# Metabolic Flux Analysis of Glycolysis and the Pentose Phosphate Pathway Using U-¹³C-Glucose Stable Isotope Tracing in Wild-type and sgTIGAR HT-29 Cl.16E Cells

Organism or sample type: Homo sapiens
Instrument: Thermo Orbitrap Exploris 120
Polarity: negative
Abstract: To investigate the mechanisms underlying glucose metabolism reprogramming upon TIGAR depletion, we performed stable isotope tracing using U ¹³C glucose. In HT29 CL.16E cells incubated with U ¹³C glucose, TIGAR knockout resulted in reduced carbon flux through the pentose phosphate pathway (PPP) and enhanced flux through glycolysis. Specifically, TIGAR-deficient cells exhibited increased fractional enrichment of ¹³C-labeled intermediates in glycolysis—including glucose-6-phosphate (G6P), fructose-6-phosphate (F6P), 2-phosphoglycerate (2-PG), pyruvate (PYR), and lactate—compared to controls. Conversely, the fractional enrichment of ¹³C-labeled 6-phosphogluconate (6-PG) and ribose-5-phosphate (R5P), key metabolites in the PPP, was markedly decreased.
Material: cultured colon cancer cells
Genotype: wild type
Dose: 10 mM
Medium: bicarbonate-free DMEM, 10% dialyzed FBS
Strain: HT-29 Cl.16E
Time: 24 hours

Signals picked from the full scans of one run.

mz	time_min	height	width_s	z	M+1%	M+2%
376.097	2.37	3.6e5	8	-	-	-
458.100	2.37	2.9e5	4	1	17	-
119.947	2.39	2.2e5	2	-	-	-
116.929	2.40	3.3e5	1	-	-	-
119.947	2.40	2.5e5	1	-	-	-
387.026	2.40	1.9e5	4	-	-	-
201.026	2.40	1.2e6	11	-	-	-
143.991	2.40	4.5e5	5	-	-	-
305.023	2.40	3.2e5	4	-	-	-
223.020	2.40	2.1e5	4	1	10	-
132.012	2.42	1.6e6	1	1	6	-
216.990	2.42	8.7e5	1	-	-	-
181.051	2.44	6.8e5	4	1	10	-
318.001	2.44	1.9e5	5	-	-	-
134.895	2.44	2.0e5	2	-	-	-
214.016	2.45	1.3e6	2	-	-	-
189.971	2.45	3.8e5	2	-	-	-
131.091	2.45	4.4e5	2	-	-	-
134.895	2.46	2.7e5	9	-	-	-
289.010	2.46	2.5e5	5	-	-	-
274.024	2.46	2.1e5	5	-	-	-
117.958	2.47	2.3e5	5	-	-	-
189.971	2.49	5.1e5	3	1	8	28
141.017	2.50	1.8e6	2	-	-	-
168.025	2.50	8.1e5	4	-	-	-
166.018	2.50	5.8e5	4	-	-	-
440.088	2.50	2.0e5	6	-	-	-
215.065	2.51	8.0e5	2	-	-	-
447.170	2.51	2.7e5	4	1	20	-
367.092	2.51	3.0e5	3	-	-	-
168.989	2.51	2.9e5	32	-	-	-
365.167	2.52	4.2e5	4	-	-	-
188.046	2.52	3.8e5	4	1	13	39
119.947	2.52	2.8e5	11	-	-	-
343.172	2.52	2.6e5	3	-	-	-
157.037	2.52	3.6e5	3	-	-	-
436.240	2.52	2.3e5	2	1	21	-
215.065	2.53	8.3e5	3	1	7	-
209.155	2.53	5.7e5	6	1	17	-
272.099	2.53	4.0e5	5	-	-	-
239.070	2.53	2.6e5	4	-	-	-
520.167	2.53	2.2e5	5	-	-	-
131.084	2.53	4.6e5	3	-	-	-
159.093	2.53	4.4e5	2	-	-	-
299.138	2.53	2.9e5	3	-	-	-
111.020	2.53	2.3e5	5	-	-	-
518.244	2.53	2.0e5	3	1	32	-
358.084	2.54	6.7e5	4	1	22	9
116.929	2.54	6.6e5	9	-	-	-
288.077	2.54	3.4e5	5	-	-	-
253.145	2.54	2.9e5	6	-	-	-
204.086	2.54	1.9e6	1	-	-	-
356.159	2.54	1.2e6	3	-	-	-
202.079	2.54	1.1e6	4	-	-	-
112.052	2.54	4.0e5	16	-	-	-
438.163	2.54	3.1e5	5	-	-	-
201.071	2.54	2.2e5	4	-	-	-
378.141	2.54	2.1e5	3	1	26	-
194.906	2.54	2.0e5	5	-	-	-
357.162	2.55	2.3e5	3	-	-	-
142.066	2.55	2.2e5	4	-	-	-
511.158	2.55	2.0e5	4	1	31	-
288.060	2.56	1.2e6	4	1	16	-
429.154	2.56	9.2e5	3	1	25	-
116.051	2.56	6.9e5	4	1	4	-
159.093	2.56	6.5e5	2	1	12	-
225.065	2.56	8.1e5	4	1	11	-
261.041	2.56	5.7e5	4	1	14	34
451.136	2.56	2.3e5	3	1	26	-
166.082	2.57	4.9e5	4	-	-	-
285.085	2.57	1.1e6	4	1	15	-
256.059	2.57	2.7e5	4	-	-	-
307.068	2.58	4.8e5	4	1	19	-
264.086	2.58	2.4e5	4	-	-	-
389.070	2.58	1.9e5	4	1	21	-
148.063	2.60	6.4e5	1	-	-	-
116.929	2.60	4.9e5	2	-	-	-
146.056	2.61	1.5e6	1	-	-	-
85.004	2.62	3.9e5	2	-	-	-
116.929	2.62	5.3e5	12	-	-	-
143.991	2.62	3.2e5	4	-	-	-
128.046	2.63	2.2e5	2	-	-	-
119.065	2.63	2.2e5	2	-	-	-
304.100	2.63	1.5e6	4	-	-	-
127.042	2.63	2.2e5	2	-	-	-
277.081	2.64	9.9e5	4	-	-	-
269.055	2.64	2.8e5	4	-	-	-
117.058	2.64	7.6e5	4	1	5	-
278.075	2.64	2.9e5	4	-	-	-
241.105	2.65	1.8e6	4	1	1	2
274.071	2.65	1.7e6	4	-	-	-
240.101	2.65	1.4e6	4	-	-	-
147.060	2.65	1.2e6	3	-	-	-
276.078	2.65	8.2e5	4	-	-	-
277.072	2.65	8.0e5	4	-	-	-
233.078	2.65	5.3e5	4	1	13	6
119.065	2.65	3.4e5	2	-	-	-
128.046	2.65	3.2e5	2	-	-	-
209.155	2.65	2.5e5	3	-	-	-
112.986	2.65	2.2e5	4	-	-	-
148.063	2.65	1.7e6	3	-	-	-
276.068	2.65	5.9e5	4	-	-	-
143.046	2.65	5.4e5	4	-	-	-
296.074	2.65	3.6e5	5	-	-	-
279.079	2.65	3.5e5	4	-	-	-
112.052	2.65	3.0e5	2	-	-	-
88.060	2.65	2.9e5	4	-	-	-
119.947	2.65	2.8e5	3	-	-	-
372.118	2.65	2.7e5	2	-	-	-
371.114	2.65	2.4e5	2	-	-	-
132.012	2.66	5.2e5	3	-	-	-
85.004	2.66	3.9e5	2	-	-	-
143.991	2.66	3.7e5	3	-	-	-
223.020	2.66	3.2e5	9	-	-	-
289.131	2.66	2.9e5	2	1	19	-
153.067	2.66	2.0e5	3	1	13	-
201.026	2.67	1.3e6	17	-	-	-
217.109	2.67	9.5e5	4	1	11	-
164.072	2.67	7.1e5	16	-	-	-
387.026	2.67	2.7e5	8	1	15	-
147.068	2.67	2.2e5	2	-	-	-
217.003	2.67	1.2e6	27	-	-	-
230.125	2.67	5.1e5	3	-	-	-
131.091	2.67	4.9e5	1	-	-	-
233.087	2.67	4.5e5	8	-	-	-
222.098	2.67	3.8e5	4	1	15	-
263.097	2.67	5.2e5	7	-	-	-
305.023	2.67	4.1e5	9	1	11	-
266.102	2.68	2.9e5	3	-	-	-
258.075	2.68	2.6e5	3	-	-	-
357.062	2.68	2.1e5	5	-	-	-
119.947	2.68	2.5e5	2	-	-	-
147.068	2.69	2.2e5	3	-	-	-
119.947	2.70	2.7e5	2	-	-	-
143.991	2.71	3.8e5	4	-	-	-
208.062	2.71	2.2e5	6	1	14	-
230.047	2.72	7.0e5	1	-	-	-
131.091	2.72	3.5e5	9	-	-	-
85.004	2.72	3.6e5	6	-	-	-
134.895	2.72	2.3e5	2	-	-	-
149.047	2.72	2.5e5	1	-	-	-
112.052	2.74	3.5e5	6	-	-	-
128.035	2.74	2.9e5	21	-	-	-
209.115	2.74	2.1e5	6	-	-	-
283.162	2.75	3.5e5	3	-	-	-
394.053	2.75	2.3e5	5	1	18	-
290.055	2.75	2.1e5	4	-	-	-
230.047	2.76	1.9e6	4	1	13	5
319.077	2.76	1.9e6	3	1	16	10
100.040	2.76	4.4e5	3	1	8	-
152.057	2.76	3.4e5	2	1	6	-
209.155	2.76	3.1e5	9	-	-	-
401.080	2.76	2.4e5	3	1	24	9
206.002	2.76	6.0e5	4	1	11	31
207.098	2.76	2.2e5	3	-	-	-
323.090	2.76	2.2e5	3	1	14	12
130.051	2.76	1.9e5	2	-	-	-
483.083	2.77	2.4e5	3	1	24	27
565.086	2.77	1.9e5	3	1	21	-
86.025	2.79	3.9e5	6	-	-	-
174.037	2.79	2.8e5	1	-	-	-
134.895	2.79	2.8e5	5	-	-	-
177.012	2.79	4.6e5	1	-	-	-
88.040	2.80	1.0e6	1	-	-	-
174.957	2.80	7.4e5	4	-	-	-
263.067	2.80	6.0e5	2	1	15	-
171.947	2.80	2.2e5	2	-	-	-
94.039	2.81	6.3e5	1	-	-	-
112.052	2.81	3.1e5	7	-	-	-
177.012	2.81	7.8e5	7	-	-	-
171.028	2.81	2.2e5	10	-	-	-
201.071	2.82	4.0e5	1	-	-	-
201.038	2.82	3.7e5	5	-	-	-
322.082	2.82	2.0e5	5	-	-	-
117.034	2.82	3.9e5	3	-	-	-
176.973	2.82	3.7e5	6	-	-	-
206.055	2.82	3.4e5	2	-	-	-
115.021	2.82	2.8e5	4	-	-	-
165.894	2.82	2.2e5	3	-	-	-
85.004	2.83	4.1e5	9	-	-	-
120.032	2.83	2.2e5	80	-	-	-
146.082	2.83	1.6e6	2	-	-	-
186.046	2.83	1.2e6	5	-	-	-
118.031	2.83	1.2e6	5	-	-	-
87.009	2.83	2.9e5	4	-	-	-
223.032	2.83	2.3e5	4	-	-	-
78.919	2.84	1.4e6	3	-	-	-
224.022	2.84	5.7e5	4	-	-	-
281.099	2.84	4.2e5	3	-	-	-
298.029	2.84	4.2e5	2	-	-	-
163.896	2.84	2.2e5	4	-	-	-
80.917	2.84	1.4e6	3	-	-	-
318.029	2.84	8.6e5	3	-	-	-
300.028	2.84	5.2e5	2	-	-	-
318.135	2.84	5.0e5	3	1	25	46
188.052	2.84	2.9e5	3	-	-	-
349.101	2.84	2.2e5	3	-	-	-
227.032	2.85	1.2e6	4	-	-	-
201.071	2.85	4.8e5	3	-	-	-
544.174	2.85	2.7e5	3	-	-	-
93.039	2.85	2.4e5	4	-	-	-
459.196	2.85	1.4e6	2	1	21	-
90.019	2.85	1.0e6	5	-	-	-
74.024	2.85	1.0e6	5	-	-	-
330.117	2.85	7.1e5	4	1	22	-
278.059	2.85	4.0e5	3	-	-	-
203.082	2.85	3.9e5	4	-	-	-
219.101	2.85	3.7e5	3	-	-	-
206.055	2.85	3.2e5	3	-	-	-
244.100	2.85	2.8e5	3	-	-	-
445.200	2.85	2.7e5	2	-	-	-
415.130	2.85	2.3e5	3	-	-	-
191.062	2.86	8.0e5	4	-	-	-
71.014	2.86	6.8e5	3	-	-	-
316.121	2.86	6.0e5	3	-	-	-
195.066	2.86	5.9e5	4	-	-	-
226.089	2.86	5.3e5	3	-	-	-
246.978	2.86	3.0e5	5	-	-	-
448.151	2.86	2.7e5	4	-	-	-
240.085	2.86	2.4e5	2	-	-	-
481.178	2.86	2.4e5	2	-	-	-
300.088	2.86	2.2e5	2	-	-	-
355.109	2.86	2.2e5	3	-	-	-
203.087	2.86	1.2e6	4	-	-	-
276.062	2.86	6.8e5	4	-	-	-
249.988	2.86	5.8e5	6	-	-	-
334.131	2.86	3.6e5	3	-	-	-
149.056	2.86	3.5e5	4	-	-	-
188.052	2.86	2.1e5	1	-	-	-
300.106	2.86	5.9e5	4	-	-	-
294.110	2.86	2.8e5	2	-	-	-
91.050	2.87	8.8e5	4	-	-	-
174.038	2.87	8.2e5	8	-	-	-
189.049	2.87	8.2e5	3	-	-	-
141.017	2.87	1.6e6	2	-	-	-
135.068	2.87	6.9e5	4	-	-	-
149.993	2.87	2.7e5	8	-	-	-
174.002	2.87	2.4e5	8	-	-	-
130.051	2.88	3.6e5	5	-	-	-
280.084	2.88	5.0e5	7	-	-	-
174.957	2.89	6.7e5	4	-	-	-
179.056	2.89	3.3e5	3	-	-	-
250.024	2.89	2.3e5	8	-	-	-
254.039	2.89	2.9e5	4	-	-	-
174.025	2.89	2.6e5	9	-	-	-
286.104	2.90	2.7e5	7	-	-	-
169.062	2.90	2.2e5	3	-	-	-
187.042	2.91	7.9e5	2	-	-	-
112.052	2.91	3.1e5	14	-	-	-
174.038	2.91	7.6e5	3	-	-	-
143.991	2.91	3.6e5	3	-	-	-
119.947	2.92	3.6e5	5	-	-	-
185.076	2.92	2.5e5	2	-	-	-
85.004	2.93	2.9e5	2	-	-	-
174.038	2.94	4.9e5	4	-	-	-
103.040	2.95	5.7e5	3	-	-	-
73.030	2.95	5.1e5	2	-	-	-
119.947	2.95	3.7e5	2	-	-	-
185.076	2.95	3.4e5	4	-	-	-
217.030	2.95	3.1e5	5	-	-	-
221.053	2.95	4.7e5	6	-	-	-
71.014	2.95	2.5e5	4	-	-	-
179.056	2.95	7.0e5	6	1	8	-
367.105	2.95	4.7e5	4	1	15	-
373.125	2.96	4.7e5	4	1	8	-
215.033	2.96	8.9e5	6	1	7	-
143.991	2.97	4.4e5	3	-	-	-
116.972	2.97	2.7e5	5	-	-	-
217.003	2.97	1.1e6	5	-	-	-
174.957	2.99	2.4e5	2	-	-	-
143.991	3.00	5.1e5	2	-	-	-
387.026	3.00	2.7e5	9	-	-	-
164.072	3.00	4.3e5	3	-	-	-
234.976	3.00	3.2e5	18	1	8	42
223.020	3.01	2.7e5	9	1	9	-
119.045	3.01	2.5e5	4	-	-	-
217.003	3.02	1.1e6	4	-	-	-
119.947	3.02	4.3e5	5	-	-	-
116.972	3.02	2.7e5	3	-	-	-
85.004	3.02	3.8e5	9	-	-	-
305.023	3.03	4.2e5	8	-	-	-
116.072	3.04	1.5e6	1	-	-	-
198.075	3.05	4.1e5	1	-	-	-
201.026	3.05	1.2e6	18	-	-	-
164.072	3.05	4.3e5	2	-	-	-
217.003	3.07	9.6e5	8	-	-	-
119.947	3.07	3.8e5	2	-	-	-
134.895	3.07	2.7e5	5	-	-	-
128.035	3.07	7.8e5	3	1	7	-
174.030	3.07	3.3e5	2	-	-	-
118.042	3.08	3.7e5	2	-	-	-
116.069	3.08	3.1e5	3	-	-	-
201.049	3.09	6.9e5	6	-	-	-
162.068	3.09	6.1e5	2	-	-	-
258.083	3.09	3.8e5	5	1	7	18
174.030	3.09	3.6e5	2	-	-	-
160.062	3.09	3.4e5	3	1	16	-
253.145	3.09	2.4e5	6	1	17	-
255.133	3.09	1.9e6	4	1	11	3
139.985	3.09	5.5e5	2	-	-	-
164.072	3.09	4.6e5	3	-	-	-
209.155	3.09	4.6e5	6	-	-	-
74.025	3.09	4.5e5	4	-	-	-
419.139	3.09	2.7e5	4	1	24	-
501.142	3.09	2.3e5	5	-	-	-
337.136	3.09	2.2e5	4	1	17	-
130.087	3.09	1.7e6	2	-	-	-
274.061	3.09	3.3e5	5	1	12	-
86.025	3.09	2.3e5	6	-	-	-
149.056	3.10	5.7e5	1	-	-	-
444.084	3.10	2.7e5	7	-	-	-
194.906	3.10	2.2e5	9	-	-	-
116.929	3.10	5.4e5	7	-	-	-
280.078	3.10	2.5e5	6	-	-	-
203.087	3.10	2.5e5	6	-	-	-
134.047	3.10	2.0e5	23	-	-	-
362.081	3.11	3.4e5	6	-	-	-
128.035	3.12	7.4e5	2	-	-	-
130.087	3.12	1.5e6	1	-	-	-
130.087	3.14	1.4e6	7	-	-	-
116.075	3.14	2.1e5	5	-	-	-
215.129	3.14	4.1e5	2	1	11	-
256.059	3.14	2.3e5	3	1	10	34
116.972	3.17	3.2e5	10	-	-	-
143.991	3.17	5.1e5	5	-	-	-
90.055	3.17	2.9e5	1	-	-	-
119.947	3.18	4.7e5	5	-	-	-
149.056	3.18	2.2e5	3	-	-	-
90.055	3.19	2.0e6	2	-	-	-
89.052	3.19	9.2e5	2	-	-	-
135.048	3.19	5.4e5	2	1	9	-
87.045	3.19	3.9e5	2	-	-	-
119.947	3.19	4.7e5	2	-	-	-
88.048	3.19	2.9e5	2	-	-	-
91.059	3.20	1.9e6	1	-	-	-
114.056	3.20	1.8e6	1	-	-	-
118.069	3.20	9.2e5	1	-	-	-
134.895	3.20	5.0e5	7	-	-	-
196.059	3.20	3.0e5	1	-	-	-
116.063	3.20	9.6e5	1	-	-	-
116.972	3.20	2.9e5	2	-	-	-
119.073	3.21	2.0e6	1	-	-	-
168.989	3.21	2.3e5	19	-	-	-
198.066	3.22	2.6e5	1	-	-	-
256.059	3.23	2.3e5	3	-	-	-
264.086	3.23	2.1e5	3	-	-	-
154.947	3.24	2.3e5	5	-	-	-
201.076	3.25	6.4e5	6	-	-	-
198.066	3.25	4.2e5	4	-	-	-
199.069	3.25	3.0e5	5	-	-	-
251.101	3.25	2.8e5	4	-	-	-
256.068	3.25	2.2e5	5	1	12	-
164.072	3.26	4.2e5	7	-	-	-
200.073	3.26	5.2e5	6	-	-	-
130.087	3.27	1.3e6	2	-	-	-
196.059	3.27	1.2e6	6	-	-	-
181.072	3.27	6.6e5	1	-	-	-
209.155	3.27	4.6e5	6	1	21	-
112.052	3.27	3.3e5	16	-	-	-
256.118	3.27	3.0e5	4	-	-	-
102.020	3.27	4.1e5	2	-	-	-
199.034	3.27	2.9e5	5	-	-	-
253.145	3.27	2.4e5	5	-	-	-
255.115	3.27	2.3e5	5	-	-	-
196.059	3.28	1.1e6	3	1	11	-
272.045	3.28	2.2e5	5	-	-	-
197.155	3.28	1.9e5	9	-	-	-
89.024	3.28	1.4e6	8	-	-	-
181.072	3.28	9.0e5	2	-	-	-
146.046	3.28	6.7e5	2	-	-	-
85.004	3.28	4.2e5	19	-	-	-
121.030	3.28	2.8e5	4	-	-	-
102.020	3.29	6.4e5	3	-	-	-
165.019	3.29	2.7e5	3	1	10	-
202.026	3.31	2.1e5	13	-	-	-
202.048	3.32	1.1e6	1	-	-	-
448.058	3.32	2.6e5	2	1	21	-
116.929	3.32	6.4e5	2	-	-	-
189.040	3.32	6.3e5	2	1	11	-
146.046	3.33	1.4e6	2	-	-	-
350.119	3.34	6.8e5	3	1	8	-
630.142	3.34	2.2e5	4	-	-	-
119.050	3.34	1.8e6	3	-	-	-
608.160	3.35	1.0e6	4	1	36	7
116.929	3.35	8.7e5	4	-	-	-
811.216	3.35	5.0e5	3	1	50	-
164.072	3.35	4.4e5	5	-	-	-
194.906	3.35	3.5e5	5	-	-	-
443.078	3.35	2.4e5	3	-	-	-
322.078	3.35	2.1e5	5	-	-	-
310.100	3.35	2.0e5	6	-	-	-
666.119	3.35	2.0e5	4	1	27	-
119.050	3.35	2.0e6	3	1	8	-
468.100	3.35	6.9e5	3	1	19	-
281.018	3.35	6.5e5	3	1	16	-
624.134	3.35	5.4e5	3	1	29	-
218.022	3.35	4.4e5	5	1	11	-
790.238	3.35	4.1e5	2	-	-	-
209.155	3.35	3.1e5	7	-	-	-
484.074	3.35	2.4e5	3	1	45	-
